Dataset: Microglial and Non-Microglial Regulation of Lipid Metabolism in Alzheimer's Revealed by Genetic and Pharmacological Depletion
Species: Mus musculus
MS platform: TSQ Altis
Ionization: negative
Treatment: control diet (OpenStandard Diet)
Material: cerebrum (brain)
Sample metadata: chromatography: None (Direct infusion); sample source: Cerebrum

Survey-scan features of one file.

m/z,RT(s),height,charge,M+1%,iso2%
964.6,14,6.2e4,1,90,-
926.2,14,6.1e4,-,-,-
957.5,14,5.7e4,-,-,-
982.6,14,5.7e4,-,-,-
851.2,14,8.4e4,-,-,-
697.9,14,6.7e4,-,-,-
811.3,14,5.3e4,-,-,-
992.8,14,5.2e4,-,-,-
945.9,14,5.0e4,-,-,-
978.0,14,4.3e4,-,-,-
950.4,14,3.8e4,-,-,-
611.9,15,9.3e4,-,-,-
805.4,15,8.0e4,-,-,-
845.6,15,7.2e4,-,-,-
734.9,15,7.2e4,-,-,-
692.3,15,7.0e4,-,-,-
673.9,15,6.8e4,-,-,-
855.7,15,6.7e4,-,-,-
911.4,15,5.8e4,1,83,-
995.6,15,3.4e4,-,-,-
848.6,16,8.9e4,-,-,-
754.1,16,7.9e4,-,-,-
643.4,16,6.6e4,-,-,-
824.9,16,6.6e4,-,-,-
981.4,16,6.3e4,-,-,-
940.9,16,5.7e4,-,-,-
928.8,16,5.6e4,-,-,-
855.4,16,5.5e4,-,-,-
605.4,16,5.0e4,-,-,-
945.6,16,3.8e4,-,-,-
603.2,17,1.1e5,-,-,-
678.7,17,1.1e5,-,-,-
858.4,17,8.6e4,-,-,-
680.8,17,8.2e4,-,-,-
676.7,17,8.1e4,-,-,-
634.0,17,8.0e4,-,-,-
891.5,17,7.9e4,-,-,-
892.9,17,7.6e4,1,62,-
644.2,17,7.3e4,-,-,-
615.8,17,7.1e4,-,-,-
673.4,17,6.2e4,-,-,-
715.3,17,6.0e4,-,-,-
741.0,17,5.7e4,-,-,-
750.7,18,1.2e5,1,64,-
647.3,18,8.1e4,-,-,-
725.0,18,8.0e4,-,-,-
628.2,18,7.7e4,-,-,-
886.8,18,7.7e4,-,-,-
825.3,18,7.6e4,-,-,-
809.2,18,7.4e4,-,-,-
853.0,18,7.3e4,-,-,-
863.7,18,7.1e4,-,-,-
862.9,18,7.0e4,-,-,-
756.9,18,7.0e4,-,-,-
793.2,18,6.9e4,-,-,-
757.9,18,6.8e4,-,-,-
623.6,18,6.7e4,-,-,-
883.7,18,6.5e4,-,-,-
633.2,18,6.2e4,-,-,-
906.1,18,6.1e4,-,-,-
917.0,18,5.8e4,-,-,-
909.7,18,5.8e4,-,-,-
663.2,18,5.8e4,-,-,-
935.2,18,5.7e4,-,-,-
943.5,18,5.4e4,-,-,-
896.0,18,5.3e4,-,-,-
852.1,18,5.0e4,-,-,-
640.3,18,4.4e4,-,-,-
747.5,18,1.2e5,-,-,-
679.4,18,1.1e5,-,-,-
625.3,18,1.0e5,-,-,-
626.5,18,8.8e4,-,-,-
735.9,18,8.6e4,-,-,-
765.5,18,7.8e4,-,-,-
818.9,18,7.3e4,-,-,-
991.7,18,7.0e4,-,-,-
690.8,18,6.8e4,-,-,-
657.4,18,6.6e4,-,-,-
954.2,18,6.2e4,-,-,-
683.4,18,6.1e4,-,-,-
866.6,18,5.9e4,-,-,-
672.5,18,5.8e4,-,-,-
813.2,18,5.2e4,-,-,-
972.3,18,4.8e4,-,-,-
934.8,18,4.6e4,-,-,-
956.4,18,4.1e4,-,-,-
613.9,19,1.1e5,-,-,-
728.9,19,9.8e4,-,-,-
709.1,19,8.1e4,-,-,-
671.0,19,7.8e4,-,-,-
695.3,19,7.6e4,-,-,-
676.3,19,6.8e4,-,-,-
707.2,19,6.7e4,-,-,-
615.6,19,6.6e4,-,-,-
677.2,19,5.8e4,-,-,-
917.9,19,5.5e4,-,-,-
717.7,19,5.2e4,-,-,-
966.4,19,4.8e4,-,-,-
875.2,19,4.6e4,-,-,-
746.2,20,1.4e5,-,-,-
